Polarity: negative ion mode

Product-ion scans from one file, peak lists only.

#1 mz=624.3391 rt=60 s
163.1109	100
339.2327	95

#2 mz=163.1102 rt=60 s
61.9867	1
65.0130	4
65.9970	38
69.0079	1
92.0236	1
93.0077	7
107.0487	1
120.0193	2
121.0031	4
136.0251	6
136.9978	12
163.1123	100

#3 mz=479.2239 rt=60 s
85.0282	7
96.9583	77
141.0184	22
151.0748	6
163.1123	7
193.0534	19
194.0585	8
195.0686	100
359.1555	25
417.3320	7
419.3594	7
427.2173	15
435.3462	6
443.2491	18

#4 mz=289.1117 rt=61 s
79.9555	8
96.9586	100
289.1122	82

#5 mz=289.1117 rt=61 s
79.9555	8
96.9586	100
289.1122	82

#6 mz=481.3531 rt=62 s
137.0225	5
381.3754	4
419.3559	100
481.3540	3

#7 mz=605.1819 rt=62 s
79.9556	17
166.0525	42
188.1114	2
270.0860	100
320.0734	74

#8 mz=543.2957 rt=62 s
59.0121	100

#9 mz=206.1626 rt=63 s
65.0130	1
65.9970	4
79.9553	3
95.9511	2
96.9584	43
109.0028	3
133.9986	1
135.0023	2
136.0146	1
136.9980	1
161.0439	1
161.9940	2
190.1308	1
206.1612	100

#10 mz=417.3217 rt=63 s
59.0121	100
132.9953	3

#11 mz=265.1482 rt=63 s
79.9553	2
96.9586	100
265.1494	85

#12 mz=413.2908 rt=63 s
59.0123	100

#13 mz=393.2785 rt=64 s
72.9837	10
115.0748	100
163.1124	44
164.1167	23
216.1389	17
217.1399	14
248.7670	10
277.2155	21
295.2253	14
343.4061	10
371.7897	10

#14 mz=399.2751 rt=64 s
57.0077	26
59.0120	57
112.9984	36
158.9691	27
166.0543	100
167.0552	33
172.1963	33
217.0796	29
306.9619	31

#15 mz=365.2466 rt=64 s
59.0121	69
69.9879	100
96.9587	98
146.9154	48
209.8779	56
241.8169	52

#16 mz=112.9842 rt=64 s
68.9943	100
112.9844	4

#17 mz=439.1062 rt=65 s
79.9556	45
95.9505	12
96.9585	100
110.9742	6
141.9557	2
424.0866	3
439.1103	90

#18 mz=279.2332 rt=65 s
279.2324	100

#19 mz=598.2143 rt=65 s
163.0751	3
166.0524	5
179.0713	8
192.0427	3
207.0657	100
279.2320	5
313.1071	70

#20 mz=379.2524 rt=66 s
281.2487	3
283.2628	100

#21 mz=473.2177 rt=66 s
59.0121	100

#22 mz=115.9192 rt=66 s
99.9244	56
100.9247	2
115.9191	100

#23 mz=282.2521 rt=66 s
96.9583	1
282.2515	100

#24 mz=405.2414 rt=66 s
50.9661	18
69.0269	100
79.9561	21
80.9637	65
96.9583	42

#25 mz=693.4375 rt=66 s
279.2315	100

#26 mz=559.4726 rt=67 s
279.2320	100

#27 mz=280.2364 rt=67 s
59.0125	1
280.2386	100

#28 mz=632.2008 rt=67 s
61.9870	100
347.0945	21

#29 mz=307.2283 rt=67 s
307.2278	100

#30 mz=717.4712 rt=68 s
78.9572	28
110.9839	22
113.0961	3
139.1115	9
167.0098	8
171.1018	23
185.1174	3
197.1181	5
211.1341	10
255.2312	100
293.2104	18
311.2232	88
423.2499	9
717.4742	42

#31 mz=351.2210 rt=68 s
96.9586	2
255.2323	100

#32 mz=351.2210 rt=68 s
96.9586	2
255.2323	100

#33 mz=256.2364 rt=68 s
96.9585	2
256.2365	100

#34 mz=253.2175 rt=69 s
96.9583	4
253.2169	100

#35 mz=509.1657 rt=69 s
79.9556	73
80.9639	28
100.0751	3
128.0701	2
164.0373	24
192.0327	13
224.0597	100

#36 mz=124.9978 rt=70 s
79.9556	3
96.9586	100
124.9980	41

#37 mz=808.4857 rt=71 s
61.9869	100

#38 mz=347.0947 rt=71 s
61.9869	100
347.0934	2

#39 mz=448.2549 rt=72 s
61.9867	100
162.9385	15

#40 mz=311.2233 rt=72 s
113.0951	1
115.0747	2
127.0752	1
128.0825	1
167.1433	4
183.1392	3
195.1387	12
211.1349	1
213.1480	2
242.1514	1
265.2184	1
274.8805	1
293.2110	8
311.2238	100

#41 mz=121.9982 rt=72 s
61.9870	9
65.9968	85
67.0002	80
79.0535	45
79.9558	89
81.0332	77
81.9514	62
94.0278	79
95.0119	100
95.8767	11
118.1050	9

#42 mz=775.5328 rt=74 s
61.9868	100

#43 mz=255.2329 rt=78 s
255.2323	100

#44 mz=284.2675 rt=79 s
79.9557	25
166.0526	100
167.0561	2
284.2692	14

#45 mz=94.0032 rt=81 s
66.0331	17
67.0004	12
76.9682	100

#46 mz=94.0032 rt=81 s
66.0331	17
67.0004	12
76.9682	100

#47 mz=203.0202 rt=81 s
65.9972	7
90.0081	23
109.0030	3
114.9346	3
116.9330	3
121.0034	2
121.9980	7
133.9977	100
135.0028	3
148.0143	3
149.9928	52
161.9925	21
177.9878	16

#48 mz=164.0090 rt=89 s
65.0129	7
65.9969	100
93.0076	12
120.0444	2
121.0282	88
121.9872	10
136.0250	10
136.9977	35
137.9823	14
164.0089	7

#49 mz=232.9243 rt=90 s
76.9680	3
154.9467	3
214.9121	100
215.9135	5
232.9251	77

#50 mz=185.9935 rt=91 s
65.0130	9
65.9970	22
89.0127	11
102.0080	100
103.0119	4
114.0084	14
115.0116	5
116.0241	13
130.0034	23
142.0036	7
144.0197	6
157.9980	36
160.0135	4
185.9924	41

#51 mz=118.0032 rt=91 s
59.0121	2
65.9967	12
71.0124	2
100.9247	1
118.0029	100

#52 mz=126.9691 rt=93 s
57.0330	3
57.9918	2
59.0120	2
65.9971	96
67.0004	2
71.0123	42
79.9555	100
80.9637	5
82.0278	2
84.0441	4
85.0029	11
126.9691	61

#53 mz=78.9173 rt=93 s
78.9169	100

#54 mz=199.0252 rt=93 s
65.9971	100
67.0005	2
93.0079	52
96.9585	3
155.9836	3
199.0260	3

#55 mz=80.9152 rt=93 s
80.9155	100

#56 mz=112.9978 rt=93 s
57.0331	4
68.9940	100
85.0277	9
95.9507	3
112.9974	21

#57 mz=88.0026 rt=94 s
59.0123	2
60.0076	3
71.0122	2
88.0026	100

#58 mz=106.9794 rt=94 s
79.9561	40
80.9637	9
106.9795	100

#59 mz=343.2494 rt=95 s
79.9560	12
99.0796	4
121.1016	3
166.0539	100
171.1018	28
193.1222	6
211.1341	3
225.1479	7
243.1590	3
284.1000	7
293.2104	2
343.2491	76

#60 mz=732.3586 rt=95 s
78.9574	4
110.9841	4
185.0199	4
279.2318	100
447.2503	46

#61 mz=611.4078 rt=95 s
79.9561	23
80.9637	2
166.0539	100
167.0571	3
551.1978	2

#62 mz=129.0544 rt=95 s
57.0331	12
65.9972	100
67.0172	8
80.9633	13
85.0277	61
101.0228	6
129.0546	87

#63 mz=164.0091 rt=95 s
65.0132	6
65.9972	91
93.0080	10
121.0286	100
121.9865	11
136.0255	8
136.9982	32
137.9813	11
164.0095	6

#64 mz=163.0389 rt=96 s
65.0130	11
65.9970	100
67.0004	2
69.0078	3
79.9560	3
80.9637	3
91.0534	38
93.0076	18
119.0486	3
120.0192	7
121.0029	9
135.0433	13
136.0251	18
136.9977	34

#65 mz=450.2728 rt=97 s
78.9574	11
110.9841	8
167.0099	4
185.0221	5
279.2313	10
280.2385	29
281.2478	49
282.2524	100
283.2628	3
450.2700	19

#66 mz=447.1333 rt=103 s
78.9573	10
110.9841	6
167.0101	5
185.0199	3
193.0487	3
279.2319	100
447.1347	11

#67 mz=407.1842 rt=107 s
59.0126	6
61.9865	3
78.9176	11
79.9557	12
80.9156	13
96.9587	8
166.0524	58
239.2027	6
244.9098	11
271.0868	4
287.9271	5
289.0378	3
362.0798	6
407.1831	100

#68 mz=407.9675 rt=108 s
78.9176	34
79.9556	3
80.9149	100
166.0525	20
244.9060	60
245.9126	3
251.9499	5
257.9137	3
287.9268	24
299.9242	8
407.9632	30

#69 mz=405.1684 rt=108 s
78.9170	100
242.9081	46
243.9163	2
249.9513	4
285.9264	16
297.9286	6
405.1657	2

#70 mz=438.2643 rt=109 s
71.0125	3
72.0075	12
100.0391	100
337.2158	9
438.2649	4

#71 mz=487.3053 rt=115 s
54.1467	3
451.3228	1
487.3071	100

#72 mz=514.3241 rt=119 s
61.9867	100

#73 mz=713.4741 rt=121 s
69.0311	2
78.9574	1
79.9555	1
83.0491	1
152.9952	1
166.0541	7
225.1610	1
677.4845	2
713.4644	100

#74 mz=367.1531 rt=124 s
59.0121	9
70.0123	4
79.9559	18
80.9632	4
109.9405	6
111.9352	4
135.9445	24
137.9385	19
166.0527	100
167.0555	6
284.1011	4
367.1501	69

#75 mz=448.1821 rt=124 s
61.9867	100

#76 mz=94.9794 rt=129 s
76.9687	3
79.9561	50
94.9790	100

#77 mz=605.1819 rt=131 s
79.9556	16
152.0378	2
166.0525	43
188.1113	2
270.0861	100
320.0735	73

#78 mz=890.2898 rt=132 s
79.9556	15
166.0526	45
188.1115	2
270.0820	100
320.0733	94

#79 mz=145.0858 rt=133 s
59.0122	40
65.9967	100
71.0123	3
99.0799	10
101.0592	3
102.0084	7
118.0024	3
145.0865	10

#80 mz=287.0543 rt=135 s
59.0121	3
79.9557	26
81.9513	29
113.0225	3
125.0232	4
166.0526	69
167.0560	39
168.0482	100
169.0509	30
214.9123	13
227.0413	3
232.9255	35
236.9727	3
254.9811	3

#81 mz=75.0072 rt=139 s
72.9913	2
75.0070	100

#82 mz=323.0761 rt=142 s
79.9558	28
80.9634	3
81.9514	5
166.0527	36
167.0562	19
168.0483	6
169.0516	2
189.1113	2
253.0768	2
270.0862	11
271.0867	100
272.0796	11
273.0827	20
323.0759	15

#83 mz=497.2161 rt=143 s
59.0124	3
61.9868	77
71.0122	2
73.0280	2
96.9583	2
101.0234	3
110.8975	2
135.9198	2
166.0540	3
212.0216	2
437.2391	4
461.2412	2
497.2178	100

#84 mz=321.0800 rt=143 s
79.9554	31
80.9637	3
152.0375	2
166.0539	49
167.0573	18
270.0851	46
271.0856	100
272.0823	10
321.0792	15

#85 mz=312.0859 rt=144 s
59.0121	13
61.9870	6
79.9559	24
166.0527	74
275.8819	100
276.8799	43
293.8901	47
294.8902	16

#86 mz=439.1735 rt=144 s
59.0121	2
71.0674	2
74.9893	2
79.9556	2
89.0225	1
93.9500	1
96.9586	4
111.0186	5
154.0235	4
166.0523	2
439.1717	100

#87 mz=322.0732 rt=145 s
79.9555	27
80.9638	2
81.9518	3
152.0377	3
166.0523	51
168.0481	7
188.1111	3
270.0857	100
271.0869	3
272.0789	26
322.0702	16

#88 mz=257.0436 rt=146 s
59.0124	3
65.9970	6
82.0278	5
102.0081	5
108.9003	8
110.0236	11
125.0335	9
139.0509	3
152.0215	5
153.0291	5
157.9982	3
167.0449	100
197.0554	8
213.0562	6

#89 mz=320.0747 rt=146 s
79.9556	25
80.9632	2
152.0377	2
166.0525	47
188.1111	2
270.0860	100
320.0735	14

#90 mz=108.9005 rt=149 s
65.0130	8
65.9969	17
108.9001	100

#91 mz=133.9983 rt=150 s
65.0130	3
90.0078	11
92.0237	25
107.0351	100
108.0378	2
